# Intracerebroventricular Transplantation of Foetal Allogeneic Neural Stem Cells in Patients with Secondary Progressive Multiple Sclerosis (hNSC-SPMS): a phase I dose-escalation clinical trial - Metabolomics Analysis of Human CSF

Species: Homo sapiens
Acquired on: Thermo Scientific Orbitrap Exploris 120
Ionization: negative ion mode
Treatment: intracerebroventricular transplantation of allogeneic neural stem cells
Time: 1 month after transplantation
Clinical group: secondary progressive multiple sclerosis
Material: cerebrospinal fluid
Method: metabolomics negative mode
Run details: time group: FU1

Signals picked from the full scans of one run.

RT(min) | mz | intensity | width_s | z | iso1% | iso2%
0.58 | 160.9552 | 9.5e4 | 3 | - | - | -
0.58 | 220.9601 | 9.3e4 | 3 | - | - | -
0.58 | 462.9437 | 9.3e4 | 3 | - | - | -
0.58 | 482.1610 | 9.2e4 | 3 | - | - | -
0.58 | 140.9649 | 7.9e4 | 2 | - | - | -
0.58 | 259.0071 | 7.8e4 | 2 | - | - | -
0.58 | 234.9394 | 7.8e4 | 2 | - | - | -
0.58 | 516.8681 | 7.7e4 | 2 | - | - | -
0.58 | 467.9242 | 7.5e4 | 2 | - | - | -
0.58 | 249.9347 | 7.5e4 | 2 | - | - | -
0.58 | 244.9979 | 7.4e4 | 3 | - | - | -
0.58 | 552.0333 | 7.1e4 | 2 | - | - | -
0.58 | 114.9700 | 7.1e4 | 3 | - | - | -
0.58 | 290.9451 | 8.8e5 | 3 | - | - | -
0.58 | 274.9722 | 5.3e5 | 3 | 1 | 12 | -
0.58 | 273.0102 | 4.0e5 | 3 | 1 | 14 | 23
0.58 | 196.8853 | 3.3e5 | 2 | - | - | -
0.58 | 444.8698 | 2.7e5 | 3 | - | - | -
0.58 | 158.9598 | 2.5e5 | 2 | - | - | -
0.58 | 103.0401 | 2.3e5 | 3 | - | - | -
0.58 | 425.0031 | 2.2e5 | 3 | 1 | 23 | -
0.58 | 366.8886 | 2.0e5 | 3 | - | - | -
0.58 | 203.9474 | 1.5e5 | 3 | - | - | -
0.58 | 447.9586 | 1.4e5 | 2 | - | - | -
0.58 | 461.1463 | 1.3e5 | 2 | - | - | -
0.58 | 686.9130 | 1.2e5 | 3 | - | - | -
0.58 | 256.9394 | 1.2e5 | 3 | - | - | -
0.58 | 441.9648 | 1.1e5 | 2 | - | - | -
0.58 | 237.9530 | 9.3e4 | 2 | - | - | -
0.58 | 189.4947 | 8.8e4 | 2 | - | - | -
0.58 | 182.9602 | 8.8e4 | 2 | - | - | -
0.58 | 86.0248 | 8.7e4 | 15 | - | - | -
0.58 | 350.8101 | 8.6e4 | 2 | - | - | -
0.58 | 464.8561 | 8.4e4 | 3 | - | - | -
0.58 | 240.9336 | 8.1e4 | 2 | - | - | -
0.58 | 495.8845 | 7.9e4 | 2 | - | - | -
0.58 | 641.0904 | 7.1e4 | 1 | - | - | -
0.58 | 355.5772 | 7.0e4 | 2 | - | - | -
0.59 | 536.9338 | 6.4e5 | 3 | 1 | 15 | 38
0.59 | 307.9584 | 6.2e5 | 3 | 1 | 30 | 44
0.59 | 326.9341 | 3.4e5 | 3 | - | - | -
0.59 | 240.8958 | 2.5e5 | 3 | - | - | -
0.59 | 203.9528 | 1.6e5 | 4 | - | - | -
0.59 | 404.9287 | 1.3e5 | 3 | - | - | -
0.59 | 345.9045 | 1.1e5 | 3 | - | - | -
0.59 | 236.0235 | 8.7e4 | 2 | - | - | -
0.59 | 330.8419 | 8.4e4 | 2 | - | - | -
0.59 | 353.8990 | 7.9e4 | 2 | - | - | -
0.59 | 124.0404 | 7.6e4 | 8 | - | - | -
0.59 | 460.9366 | 7.0e4 | 2 | - | - | -
0.59 | 138.9707 | 1.4e6 | 3 | - | - | -
0.59 | 98.9559 | 7.6e5 | 5 | - | - | -
0.59 | 310.9691 | 5.4e5 | 3 | 1 | 10 | -
0.59 | 442.8744 | 5.2e5 | 3 | - | - | -
0.59 | 216.9094 | 4.5e5 | 4 | - | - | -
0.59 | 420.9938 | 3.7e5 | 4 | 1 | 17 | -
0.59 | 405.0286 | 3.3e5 | 3 | - | - | -
0.59 | 630.9935 | 2.6e5 | 3 | 1 | 31 | 35
0.59 | 98.9644 | 1.7e5 | 3 | - | - | -
0.59 | 594.8486 | 1.6e5 | 3 | - | - | -
0.59 | 97.9595 | 1.6e5 | 4 | - | - | -
0.59 | 558.9159 | 1.5e5 | 2 | - | - | -
0.59 | 348.8997 | 1.3e5 | 3 | - | - | -
0.59 | 230.9823 | 8.8e4 | 3 | - | - | -
0.59 | 261.0728 | 8.5e4 | 2 | - | - | -
0.59 | 656.8827 | 7.3e4 | 3 | - | - | -
0.59 | 690.8206 | 6.9e4 | 2 | - | - | -
0.60 | 406.9924 | 5.7e5 | 2 | - | - | -
0.60 | 196.9231 | 2.1e5 | 2 | - | - | -
0.60 | 424.9017 | 1.6e5 | 2 | - | - | -
0.60 | 112.9373 | 1.2e5 | 3 | - | - | -
0.60 | 518.9609 | 1.1e5 | 3 | - | - | -
0.60 | 295.9440 | 8.0e4 | 3 | - | - | -
0.60 | 248.9785 | 3.3e5 | 2 | - | - | -
0.60 | 405.0162 | 2.1e5 | 2 | - | - | -
0.60 | 132.9002 | 1.9e5 | 2 | - | - | -
0.60 | 250.9757 | 1.5e5 | 2 | - | - | -
0.60 | 348.8145 | 1.5e5 | 3 | - | - | -
0.60 | 408.9239 | 1.0e5 | 2 | - | - | -
0.60 | 113.0357 | 9.2e4 | 2 | - | - | -
0.60 | 175.0135 | 8.9e4 | 2 | - | - | -
0.60 | 299.0934 | 8.6e4 | 4 | - | - | -
0.60 | 574.8804 | 7.1e4 | 3 | - | - | -
0.60 | 502.9833 | 6.9e4 | 3 | - | - | -
0.60 | 285.9112 | 2.2e5 | 2 | - | - | -
0.60 | 204.0335 | 1.5e5 | 4 | - | - | -
0.60 | 220.9535 | 1.5e5 | 2 | - | - | -
0.60 | 192.8488 | 1.3e5 | 1 | - | - | -
0.60 | 286.8238 | 1.3e5 | 2 | - | - | -
0.60 | 137.8918 | 1.0e5 | 2 | - | - | -
0.60 | 448.7626 | 1.0e5 | 1 | - | - | -
0.60 | 302.0994 | 9.4e4 | 2 | - | - | -
0.61 | 136.8917 | 8.1e5 | 3 | - | - | -
0.61 | 264.9433 | 6.6e5 | 2 | - | - | -
0.61 | 283.9140 | 3.3e5 | 3 | - | - | -
0.61 | 266.9016 | 1.9e5 | 2 | - | - | -
0.61 | 182.8977 | 1.5e5 | 3 | - | - | -
0.61 | 304.8980 | 1.5e5 | 1 | - | - | -
0.61 | 178.9051 | 8.5e5 | 3 | - | - | -
0.61 | 286.9087 | 7.8e5 | 3 | - | - | -
0.61 | 188.8564 | 6.4e5 | 2 | - | - | -
0.61 | 481.6595 | 3.4e5 | 4 | - | - | -
0.61 | 135.8948 | 2.9e5 | 3 | - | - | -
0.61 | 154.9986 | 2.8e5 | 3 | - | - | -
0.61 | 145.0143 | 2.4e5 | 2 | - | - | -
0.61 | 217.0162 | 2.0e5 | 3 | - | - | -
0.61 | 189.0042 | 2.0e5 | 2 | - | - | -
0.61 | 599.1942 | 1.8e5 | 5 | - | - | -
0.61 | 266.9404 | 1.7e5 | 3 | - | - | -
0.61 | 288.7784 | 1.2e5 | 3 | - | - | -
0.61 | 154.9062 | 1.2e5 | 3 | - | - | -
0.61 | 318.7259 | 9.2e4 | 2 | - | - | -
0.62 | 264.9055 | 4.3e5 | 3 | - | - | -
0.62 | 195.8109 | 3.9e5 | 3 | - | - | -
0.62 | 206.8605 | 2.8e5 | 2 | - | - | -
0.62 | 199.8050 | 2.7e5 | 3 | - | - | -
0.62 | 180.9006 | 2.5e5 | 3 | - | - | -
0.62 | 179.9030 | 2.1e5 | 2 | - | - | -
0.62 | 208.8574 | 2.1e5 | 2 | - | - | -
0.62 | 259.0224 | 2.0e5 | 5 | - | - | -
0.62 | 210.0286 | 1.9e5 | 3 | - | - | -
0.62 | 208.9859 | 1.3e5 | 2 | - | - | -
0.62 | 268.8511 | 8.5e4 | 2 | - | - | -
0.62 | 288.9063 | 8.4e4 | 2 | - | - | -
0.62 | 85.0294 | 1.1e6 | 2 | - | - | -
0.62 | 180.9024 | 2.4e5 | 3 | - | - | -
0.62 | 220.9157 | 2.0e5 | 3 | - | - | -
0.62 | 146.0459 | 1.7e5 | 3 | - | - | -
0.62 | 285.9158 | 1.6e5 | 2 | - | - | -
0.62 | 292.7122 | 1.5e5 | 2 | - | - | -
0.62 | 264.9519 | 1.5e5 | 2 | - | - | -
0.62 | 450.7587 | 1.1e5 | 2 | - | - | -
0.62 | 66.0098 | 1.0e5 | 13 | - | - | -
0.62 | 140.9665 | 9.6e4 | 3 | - | - | -
0.63 | 205.0353 | 6.1e5 | 3 | - | - | -
0.63 | 154.9188 | 3.5e5 | 4 | - | - | -
0.63 | 241.0119 | 3.1e5 | 2 | - | - | -
0.63 | 248.0234 | 2.2e5 | 4 | - | - | -
0.63 | 572.1119 | 1.9e5 | 3 | - | - | -
0.63 | 156.9158 | 1.3e5 | 3 | - | - | -
0.63 | 174.0409 | 1.3e5 | 3 | - | - | -
0.63 | 274.1045 | 9.2e5 | 2 | 1 | 16 | -
0.63 | 558.1674 | 4.1e5 | 2 | 1 | 29 | -
0.63 | 209.0303 | 1.9e5 | 3 | - | - | -
0.63 | 170.8321 | 1.7e5 | 1 | - | - | -
0.63 | 329.4829 | 1.6e5 | 1 | - | - | -
0.63 | 170.8836 | 1.3e5 | 2 | - | - | -
0.64 | 105.0194 | 1.1e6 | 2 | - | - | -
0.64 | 147.0299 | 8.4e5 | 2 | - | - | -
0.64 | 171.0065 | 8.4e5 | 2 | - | - | -
0.64 | 197.8079 | 5.5e5 | 3 | - | - | -
0.64 | 96.9697 | 5.4e5 | 3 | - | - | -
0.64 | 148.8638 | 4.2e5 | 2 | - | - | -
0.64 | 70.9461 | 4.1e5 | 2 | - | - | -
0.64 | 140.9759 | 3.6e5 | 2 | - | - | -
0.64 | 72.9431 | 3.1e5 | 2 | - | - | -
0.64 | 836.0094 | 2.9e5 | 1 | - | - | -
0.64 | 132.0303 | 2.1e5 | 2 | - | - | -
0.64 | 225.0615 | 2.0e5 | 2 | - | - | -
0.64 | 87.9726 | 2.0e5 | 2 | - | - | -
0.64 | 230.0670 | 2.0e5 | 3 | - | - | -
0.64 | 88.9880 | 1.8e5 | 4 | - | - | -
0.64 | 365.2464 | 1.7e5 | 2 | - | - | -
0.64 | 117.0194 | 1.7e5 | 5 | - | - | -
0.64 | 89.9697 | 1.1e5 | 2 | - | - | -
0.64 | 171.0412 | 1.1e5 | 2 | - | - | -
0.64 | 290.0880 | 1.0e5 | 2 | - | - | -
0.64 | 193.0353 | 5.8e5 | 1 | - | - | -
0.64 | 497.0928 | 5.5e5 | 4 | 1 | 45 | 55
0.64 | 80.9749 | 5.5e5 | 4 | - | - | -
0.64 | 75.0088 | 5.2e5 | 2 | - | - | -
0.64 | 571.1116 | 4.4e5 | 4 | - | - | -
0.64 | 197.0222 | 3.6e5 | 3 | - | - | -
0.64 | 202.0722 | 3.6e5 | 3 | - | - | -
0.64 | 267.0722 | 3.4e5 | 3 | - | - | -
0.64 | 296.0381 | 3.3e5 | 1 | - | - | -
0.64 | 333.0594 | 3.1e5 | 2 | - | - | -
0.64 | 195.9759 | 3.0e5 | 2 | - | - | -
0.64 | 838.0055 | 2.9e5 | 2 | - | - | -
0.64 | 259.0129 | 2.5e5 | 2 | - | - | -
0.64 | 355.0881 | 1.5e5 | 3 | - | - | -
0.64 | 98.9669 | 1.3e5 | 3 | - | - | -
0.64 | 169.8318 | 1.2e5 | 2 | - | - | -
0.64 | 326.0649 | 1.1e5 | 2 | - | - | -
0.65 | 142.9729 | 4.2e5 | 2 | - | - | -
0.65 | 695.3328 | 3.5e5 | 1 | - | - | -
0.65 | 170.8295 | 3.4e5 | 2 | - | - | -
0.65 | 573.1088 | 2.1e5 | 4 | - | - | -
0.65 | 197.9733 | 1.9e5 | 2 | - | - | -
0.65 | 248.9658 | 7.5e5 | 1 | - | - | -
0.65 | 154.9337 | 6.9e5 | 1 | - | - | -
0.65 | 167.8344 | 5.6e5 | 3 | - | - | -
0.65 | 228.9526 | 4.3e5 | 1 | - | - | -
0.65 | 250.9629 | 3.3e5 | 1 | - | - | -
0.65 | 160.8421 | 2.1e5 | 3 | - | - | -
0.65 | 337.0777 | 1.5e5 | 1 | - | - | -
0.65 | 182.9472 | 9.3e5 | 1 | - | - | -
0.65 | 184.9443 | 6.8e5 | 1 | - | - | -
0.66 | 332.7508 | 9.9e5 | 1 | - | - | -
0.66 | 126.9647 | 6.1e5 | 48 | - | - | -
0.66 | 192.9886 | 4.1e5 | 1 | - | - | -
0.67 | 576.5653 | 1.3e6 | 1 | - | - | -
0.67 | 578.5623 | 1.2e6 | 1 | - | - | -
0.67 | 260.9792 | 8.9e5 | 1 | - | - | -
0.67 | 108.9020 | 5.3e5 | 1 | - | - | -
0.67 | 124.9914 | 5.4e5 | 1 | - | - | -
0.68 | 189.0405 | 1.5e6 | 1 | - | - | -
0.68 | 252.9473 | 1.4e6 | 1 | - | - | -
0.68 | 239.0150 | 1.4e6 | 1 | - | - | -
0.68 | 205.0175 | 8.6e5 | 1 | - | - | -
0.68 | 128.0353 | 7.8e5 | 1 | - | - | -
0.68 | 219.0455 | 5.8e5 | 1 | - | - | -
0.68 | 320.9348 | 5.3e5 | 2 | - | - | -
0.68 | 139.0377 | 1.5e6 | 1 | - | - | -
0.68 | 498.9567 | 1.4e6 | 1 | - | - | -
0.68 | 485.0242 | 1.3e6 | 1 | - | - | -
0.68 | 446.9817 | 1.3e6 | 1 | - | - | -
0.68 | 690.9940 | 1.3e6 | 1 | - | - | -
0.68 | 676.9783 | 1.3e6 | 1 | - | - | -
0.68 | 513.0556 | 1.2e6 | 1 | - | - | -
0.68 | 581.0428 | 1.2e6 | 1 | - | - | -
0.68 | 580.9596 | 9.8e5 | 1 | - | - | -
0.68 | 125.0220 | 9.2e5 | 1 | - | - | -
0.68 | 415.0211 | 7.2e5 | 1 | - | - | -
0.68 | 567.0274 | 7.1e5 | 1 | - | - | -
0.68 | 649.0300 | 5.8e5 | 2 | - | - | -
0.68 | 333.0182 | 5.5e5 | 1 | - | - | -
0.68 | 73.0295 | 4.4e5 | 3 | - | - | -
0.68 | 553.0118 | 4.2e5 | 1 | - | - | -
0.68 | 200.0541 | 3.6e5 | 3 | - | - | -
0.68 | 412.9667 | 3.5e5 | 1 | - | - | -
0.69 | 344.9791 | 1.5e6 | 1 | - | - | -
0.69 | 149.0456 | 1.5e6 | 2 | - | - | -
0.69 | 194.9887 | 1.4e6 | 3 | - | - | -
0.69 | 213.0493 | 1.4e6 | 2 | - | - | -
0.69 | 715.0386 | 1.4e6 | 1 | - | - | -
0.69 | 261.0592 | 1.0e6 | 1 | - | - | -
0.69 | 262.9762 | 9.3e5 | 2 | - | - | -
0.69 | 508.9853 | 9.1e5 | 1 | - | - | -
0.69 | 590.9887 | 8.8e5 | 1 | - | - | -
0.69 | 325.1253 | 8.1e5 | 2 | - | - | -
0.69 | 85.0295 | 7.7e5 | 2 | - | - | -
0.69 | 307.0647 | 7.5e5 | 1 | - | - | -
0.69 | 177.0405 | 7.1e5 | 1 | - | - | -
0.69 | 783.0261 | 6.2e5 | 1 | - | - | -
0.69 | 170.0435 | 5.9e5 | 1 | - | - | -
0.69 | 672.9916 | 5.8e5 | 1 | - | - | -
0.69 | 797.0413 | 5.7e5 | 1 | - | - | -
0.69 | 309.0681 | 5.2e5 | 2 | - | - | -
0.69 | 186.0384 | 5.1e5 | 1 | - | - | -
0.69 | 470.9873 | 4.5e5 | 2 | - | - | -
0.69 | 377.0553 | 4.5e5 | 1 | - | - | -
0.69 | 330.9636 | 4.4e5 | 1 | - | - | -
0.69 | 403.0835 | 4.3e5 | 2 | - | - | -
0.69 | 125.0244 | 4.0e5 | 3 | - | - | -
0.69 | 295.0524 | 3.8e5 | 1 | - | - | -
0.69 | 388.9844 | 3.8e5 | 8 | - | - | -
0.69 | 567.0061 | 3.4e5 | 1 | - | - | -
0.69 | 98.0248 | 3.3e5 | 2 | - | - | -
0.69 | 494.9700 | 3.1e5 | 1 | - | - | -
0.69 | 731.0331 | 3.0e5 | 2 | - | - | -
0.69 | 298.1144 | 2.5e5 | 1 | - | - | -
0.69 | 154.0622 | 1.3e6 | 2 | - | - | -
0.69 | 130.0622 | 1.3e6 | 1 | - | - | -
0.69 | 212.0653 | 9.9e5 | 1 | - | - | -
0.69 | 724.9842 | 9.2e5 | 4 | - | - | -
0.69 | 485.0033 | 5.4e5 | 5 | - | - | -
0.69 | 118.0510 | 4.4e5 | 2 | - | - | -
0.69 | 769.0105 | 4.1e5 | 1 | - | - | -
0.69 | 754.9944 | 3.9e5 | 1 | - | - | -
0.69 | 806.9873 | 3.7e5 | 4 | - | - | -
0.69 | 121.0507 | 3.5e5 | 1 | - | - | -
0.69 | 552.9906 | 3.3e5 | 2 | - | - | -
0.69 | 459.0585 | 3.2e5 | 1 | - | - | -
0.69 | 473.0740 | 3.2e5 | 1 | - | - | -
0.69 | 634.9935 | 3.1e5 | 2 | - | - | -
0.69 | 236.0653 | 2.9e5 | 1 | - | - | -
0.69 | 649.0091 | 2.4e5 | 2 | - | - | -
0.69 | 541.0617 | 2.3e5 | 1 | - | - | -
0.69 | 306.9814 | 2.1e5 | 3 | - | - | -
0.70 | 792.9717 | 4.1e5 | 2 | - | - | -
0.70 | 260.0233 | 3.9e5 | 1 | - | - | -
0.70 | 710.9688 | 3.9e5 | 3 | - | - | -
0.70 | 614.9499 | 3.8e5 | 3 | - | - | -
0.70 | 888.9901 | 3.0e5 | 2 | - | - | -
0.70 | 696.9529 | 2.1e5 | 5 | - | - | -
0.70 | 778.9560 | 2.0e5 | 2 | - | - | -
0.70 | 201.0350 | 6.5e5 | 1 | - | - | -
0.70 | 348.0649 | 1.4e6 | 2 | - | - | -
0.70 | 151.0262 | 1.3e6 | 1 | - | - | -
0.70 | 376.0966 | 1.2e6 | 1 | - | - | -
0.70 | 430.0681 | 1.1e6 | 1 | - | - | -
0.70 | 173.0092 | 8.9e5 | 1 | - | - | -
0.70 | 165.0767 | 7.8e5 | 1 | - | - | -
0.70 | 183.0274 | 7.8e5 | 1 | - | - | -
0.70 | 402.0734 | 7.4e5 | 1 | - | - | -
0.70 | 238.0672 | 7.1e5 | 1 | - | - | -
0.70 | 129.0194 | 6.7e5 | 1 | - | - | -
0.70 | 197.0675 | 6.3e5 | 2 | - | - | -
0.70 | 245.0778 | 5.6e5 | 1 | - | - | -
0.70 | 170.0799 | 5.1e5 | 1 | - | - | -
0.70 | 157.0870 | 4.7e5 | 2 | - | - | -
0.70 | 334.0497 | 4.3e5 | 1 | - | - | -
0.70 | 388.0577 | 4.2e5 | 1 | - | - | -
0.70 | 498.0557 | 3.5e5 | 1 | - | - | -
0.70 | 121.0295 | 2.2e5 | 2 | - | - | -
0.71 | 480.9905 | 7.6e5 | 8 | - | - | -
0.71 | 302.9687 | 4.0e5 | 6 | - | - | -
0.71 | 466.9749 | 3.5e5 | 3 | - | - | -
0.71 | 384.9717 | 3.5e5 | 5 | - | - | -
0.71 | 245.0641 | 3.2e5 | 2 | - | - | -
0.71 | 171.1027 | 2.4e5 | 4 | - | - | -
0.71 | 642.9811 | 1.3e6 | 7 | - | - | -
0.71 | 656.9968 | 1.2e6 | 8 | 1 | 13 | -
0.71 | 591.0249 | 7.1e5 | 6 | - | - | -
0.71 | 577.0096 | 7.0e5 | 4 | - | - | -
0.71 | 246.0747 | 6.8e5 | 2 | - | - | -
0.71 | 738.9999 | 5.6e5 | 7 | - | - | -
0.71 | 830.9486 | 5.6e5 | 8 | - | - | -
0.71 | 232.0591 | 4.6e5 | 1 | - | - | -
0.71 | 764.9767 | 4.2e5 | 6 | - | - | -
0.71 | 532.9469 | 3.8e5 | 3 | - | - | -
0.71 | 778.9921 | 3.7e5 | 6 | - | - | -
0.71 | 668.9579 | 3.6e5 | 7 | - | - | -
0.71 | 821.0028 | 3.2e5 | 3 | - | - | -
0.71 | 100.9336 | 2.9e5 | 3 | - | - | -
0.71 | 750.9606 | 2.8e5 | 4 | - | - | -
0.71 | 548.9779 | 2.4e5 | 3 | - | - | -
0.71 | 368.9404 | 2.4e5 | 8 | - | - | -
0.71 | 356.9768 | 2.3e5 | 4 | - | - | -
0.71 | 386.9430 | 2.1e5 | 3 | - | - | -
0.72 | 546.9624 | 1.2e6 | 8 | 1 | 14 | -
0.72 | 464.9592 | 9.7e5 | 7 | - | - | -
0.72 | 628.9657 | 6.9e5 | 3 | - | - | -
0.72 | 370.9924 | 6.8e5 | 4 | - | - | -
0.72 | 234.9812 | 5.7e5 | 7 | - | - | -
0.72 | 403.0001 | 4.8e5 | 8 | - | - | -
0.72 | 551.9534 | 4.6e5 | 6 | - | - | -
0.72 | 661.9695 | 3.6e5 | 3 | - | - | -
0.72 | 450.9436 | 3.6e5 | 4 | - | - | -
0.72 | 452.9955 | 3.2e5 | 4 | - | - | -
0.72 | 734.9297 | 3.1e5 | 6 | - | - | -
0.72 | 346.9738 | 3.1e5 | 7 | - | - | -
0.72 | 402.9744 | 3.0e5 | 3 | - | - | -
0.72 | 816.9323 | 3.0e5 | 5 | - | - | -
0.72 | 926.9671 | 2.7e5 | 6 | - | - | -
0.72 | 912.9512 | 2.7e5 | 6 | - | - | -
0.72 | 692.9187 | 2.6e5 | 6 | - | - | -
0.72 | 74.0248 | 2.4e5 | 4 | - | - | -
0.72 | 274.9738 | 2.1e5 | 2 | - | - | -
0.72 | 468.9449 | 1.8e5 | 4 | - | - | -
0.72 | 538.9957 | 1.8e5 | 2 | - | - | -
0.72 | 726.9635 | 1.5e5 | 3 | - | - | -
0.72 | 600.9707 | 1.1e6 | 6 | - | - | -
0.72 | 75.0088 | 9.0e5 | 5 | - | - | -
0.72 | 579.9665 | 7.5e5 | 6 | - | - | -
0.72 | 682.9738 | 7.3e5 | 6 | 1 | 33 | -
0.72 | 152.9782 | 6.7e5 | 6 | - | - | -
0.72 | 586.9553 | 5.8e5 | 7 | - | - | -
0.72 | 788.9377 | 4.7e5 | 6 | - | - | -
0.72 | 428.9770 | 3.6e5 | 7 | - | - | -
0.72 | 562.9937 | 3.5e5 | 5 | - | - | -
0.72 | 618.9335 | 3.3e5 | 5 | - | - | -
0.72 | 936.9125 | 2.6e5 | 6 | - | - | -
0.72 | 124.0016 | 2.4e5 | 8 | - | - | -
0.72 | 221.0019 | 2.3e5 | 3 | - | - | -
0.72 | 621.4698 | 2.1e5 | 3 | - | - | -
0.72 | 580.4679 | 2.0e5 | 6 | - | - | -
0.72 | 600.4643 | 2.0e5 | 5 | - | - | -
0.72 | 774.9217 | 1.9e5 | 6 | - | - | -
0.72 | 240.0593 | 1.8e5 | 2 | - | - | -
0.72 | 734.9487 | 1.5e5 | 1 | - | - | -
0.72 | 638.9290 | 1.4e5 | 1 | - | - | -
0.73 | 91.0221 | 8.8e5 | 5 | - | - | -
0.73 | 385.0081 | 8.0e5 | 5 | - | - | -
0.73 | 762.9609 | 7.7e5 | 6 | 1 | 26 | -
0.73 | 620.9675 | 6.5e5 | 2 | - | - | -
0.73 | 844.9640 | 5.1e5 | 6 | - | - | -
0.73 | 360.9895 | 4.9e5 | 7 | - | - | -
0.73 | 288.9894 | 4.9e5 | 4 | - | - | -
0.73 | 592.9548 | 4.1e5 | 6 | - | - | -
0.73 | 320.9712 | 4.1e5 | 3 | - | - | -
0.73 | 652.9268 | 4.0e5 | 6 | - | - | -
0.73 | 153.0169 | 4.0e5 | 1 | - | - | -
0.73 | 467.0112 | 3.4e5 | 5 | - | - | -
0.73 | 100.0097 | 2.9e5 | 6 | - | - | -
0.73 | 510.9799 | 2.2e5 | 7 | - | - | -
0.73 | 856.9243 | 2.1e5 | 3 | - | - | -
0.73 | 658.9758 | 2.1e5 | 2 | - | - | -
0.73 | 691.9090 | 2.0e5 | 5 | - | - | -
0.73 | 722.9663 | 2.0e5 | 2 | - | - | -
0.73 | 562.9364 | 1.9e5 | 6 | - | - | -
0.73 | 753.9177 | 1.8e5 | 1 | - | - | -
0.73 | 740.9785 | 1.7e5 | 3 | - | - | -
0.73 | 504.9518 | 6.8e5 | 6 | - | - | -
0.73 | 640.9636 | 5.6e5 | 5 | - | - | -
0.73 | 870.9410 | 4.1e5 | 5 | - | - | -
0.73 | 596.9198 | 2.7e5 | 6 | - | - | -
0.73 | 544.9452 | 2.7e5 | 5 | - | - | -
0.73 | 476.9574 | 2.5e5 | 6 | - | - | -
